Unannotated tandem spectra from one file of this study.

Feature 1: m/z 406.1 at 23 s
54.3 6
59.0 5
69.1 5
86.0 27
88.0 26
88.6 5
89.4 6
96.3 6
139.6 5
143.1 13
145.1 12
200.1 12
210.8 5
212.1 8
214.2 100
215.4 49
304.3 8

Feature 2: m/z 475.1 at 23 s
55.0 10
58.2 5
59.0 57
61.8 4
65.4 4
71.0 100
73.0 32
83.0 17
85.0 55
89.0 9
89.5 4
95.0 7
98.5 5
101.0 67
106.1 5
106.7 4
113.0 33
122.2 4
129.5 5
221.1 7
344.9 6
360.6 5

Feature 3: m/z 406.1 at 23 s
64.3 60
65.7 61
86.0 88
88.5 62
206.8 65
221.1 100
225.0 81
241.8 61
365.3 75

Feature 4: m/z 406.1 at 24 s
56.2 3
57.0 3
86.0 7
88.0 6
88.6 4
89.5 4
102.1 4
143.1 15
145.1 7
200.1 4
212.3 5
214.2 100
221.1 6
226.1 4
240.1 6
244.1 5
244.7 4
258.1 9
317.8 4

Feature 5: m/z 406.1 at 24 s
67.3 7
86.0 14
88.0 11
102.3 6
109.8 6
131.6 5
143.1 21
145.1 9
163.6 5
189.2 6
200.1 10
214.2 100
221.1 6

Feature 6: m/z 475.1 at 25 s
53.5 3
55.0 4
59.0 58
65.9 4
66.6 4
71.0 85
73.0 34
74.7 3
83.0 6
85.0 33
89.0 20
89.2 4
95.0 7
99.0 6
101.0 100
113.0 47
143.0 4
155.7 4
159.0 4
161.0 35
203.4 3
215.4 13
215.4 18
231.2 4
269.1 14
309.6 4

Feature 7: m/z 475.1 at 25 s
55.0 13
57.0 18
59.0 100
69.8 11
71.0 92
73.0 15
83.0 18
85.0 71
87.5 11
101.0 19
102.1 11
113.0 13
126.2 10
154.2 13
175.4 12
200.7 11
216.0 65
217.6 11
233.1 11
304.3 12
455.5 11

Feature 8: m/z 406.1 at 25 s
56.1 64
58.7 61
61.6 72
64.0 58
97.0 63
109.1 61
115.5 69
178.0 75
221.1 100
238.0 67

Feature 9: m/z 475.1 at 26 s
59.0 46
62.1 5
71.0 100
73.0 44
77.8 5
83.0 7
85.0 40
89.0 10
99.3 6
101.0 89
113.0 48
117.1 6
159.0 7
161.0 31
176.7 6
215.4 24
215.4 9
269.1 12
304.3 6

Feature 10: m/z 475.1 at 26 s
50.7 7
59.0 78
59.1 7
65.2 7
67.6 8
71.0 100
73.0 43
83.0 12
85.0 51
93.3 8
99.0 9
101.0 68
113.0 30
124.1 7
147.8 8
172.4 8
177.2 8
221.2 15
265.5 8
331.6 10

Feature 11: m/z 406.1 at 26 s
65.3 4
66.9 4
86.0 4
103.7 4
109.8 4
110.5 5
119.0 4
125.5 5
143.1 9
144.1 5
145.1 6
171.1 5
180.9 5
212.1 7
214.2 100
216.0 24
230.1 4
244.1 5
258.1 9
330.1 5

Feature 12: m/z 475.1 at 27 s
54.8 6
59.0 44
68.2 5
70.9 6
71.0 100
73.0 32
83.0 7
85.0 51
89.0 8
99.0 8
101.0 93
113.0 55
127.0 5
136.9 6
159.0 10
161.0 29
164.7 5
180.0 6
181.4 6
198.5 6
215.4 40
269.1 24

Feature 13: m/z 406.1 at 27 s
51.8 13
52.2 10
61.3 13
69.4 12
78.5 12
80.0 11
88.0 15
116.2 11
118.0 11
143.1 21
145.1 18
163.4 14
199.4 15
214.2 100
221.1 15
221.2 12
244.0 11

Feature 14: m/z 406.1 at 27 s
50.2 4
51.7 4
66.8 5
67.3 4
70.6 4
76.5 4
78.5 5
79.4 6
86.0 6
87.5 5
88.0 4
89.9 4
96.0 5
97.6 4
98.6 4
138.2 4
142.6 4
143.1 17
148.9 5
179.7 5
214.2 100
216.0 35
258.1 6
272.1 6
280.6 5
352.4 5

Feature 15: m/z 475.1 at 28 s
51.6 20
53.7 20
59.0 79
70.3 19
71.0 100
85.0 42
94.8 20
216.0 45
216.0 58
304.3 35
306.4 20
460.2 20

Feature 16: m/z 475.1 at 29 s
59.0 61
71.0 100
73.0 21
85.0 30
95.7 13
101.0 52
116.0 14
120.7 14
151.2 14
216.0 100
304.3 19
386.3 14
444.5 16

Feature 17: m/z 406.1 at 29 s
71.4 21
87.9 21
88.4 20
139.8 22
141.1 23
143.1 36
179.2 22
200.1 22
213.0 22
214.2 100
221.2 26
393.0 20

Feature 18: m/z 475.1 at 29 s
53.0 9
59.0 23
65.4 10
71.0 100
73.0 45
78.2 11
79.1 9
81.3 9
83.0 13
85.0 24
98.7 11
99.0 10
101.0 75
113.0 25
139.8 10
161.0 12
215.4 12
215.4 62
219.7 10
253.1 12
269.1 17
450.2 12

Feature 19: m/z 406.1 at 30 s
53.2 8
85.5 7
94.6 8
106.4 7
117.0 7
143.1 12
212.1 9
214.2 100
216.0 46

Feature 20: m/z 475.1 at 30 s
59.0 33
59.0 46
59.5 32
67.4 25
71.0 100
78.1 29
82.3 26
85.0 34
105.2 32
118.0 29
221.2 52
243.3 30
254.5 28

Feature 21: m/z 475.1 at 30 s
71.0 69
77.1 15
85.0 20
89.0 15
101.0 83
113.0 20
161.0 58
215.4 100
350.3 14
354.6 20
419.3 15

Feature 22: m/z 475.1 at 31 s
68.1 22
71.0 100
71.2 23
91.7 21
101.0 44
195.4 24
279.0 23
415.5 23

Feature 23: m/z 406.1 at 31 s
62.1 7
90.6 7
122.8 6
125.9 7
141.1 7
150.8 7
167.9 7
214.2 100
215.9 26
216.0 20
235.9 8
304.3 9

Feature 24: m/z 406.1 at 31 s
52.5 94
52.6 83
53.0 79
55.3 76
99.3 90
106.9 98
109.5 95
133.5 98
161.4 100
189.8 90

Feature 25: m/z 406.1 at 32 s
65.5 11
89.6 9
123.7 8
128.0 8
139.3 8
194.2 9
204.3 8
214.2 100
216.0 43
216.0 16
224.4 8
258.1 13

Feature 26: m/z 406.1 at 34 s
53.5 58
55.1 62
58.4 60
80.0 69
85.5 74
85.5 74
89.1 70
91.4 67
115.4 74
123.3 84
153.7 71
221.1 100
245.1 67

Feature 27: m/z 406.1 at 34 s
59.3 9
60.0 8
71.6 8
123.2 10
145.1 9
170.2 9
212.2 9
214.2 100
216.0 59
232.5 8
239.8 10
241.6 8
330.1 9

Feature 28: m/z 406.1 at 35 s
80.2 79
85.6 74
175.2 100

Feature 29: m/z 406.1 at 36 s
59.4 10
75.2 9
79.1 9
101.1 11
131.2 10
214.2 100
289.6 12

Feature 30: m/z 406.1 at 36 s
56.1 18
62.3 20
71.5 21
85.4 20
93.8 19
122.2 21
157.2 21
214.2 100
221.1 27
223.6 21
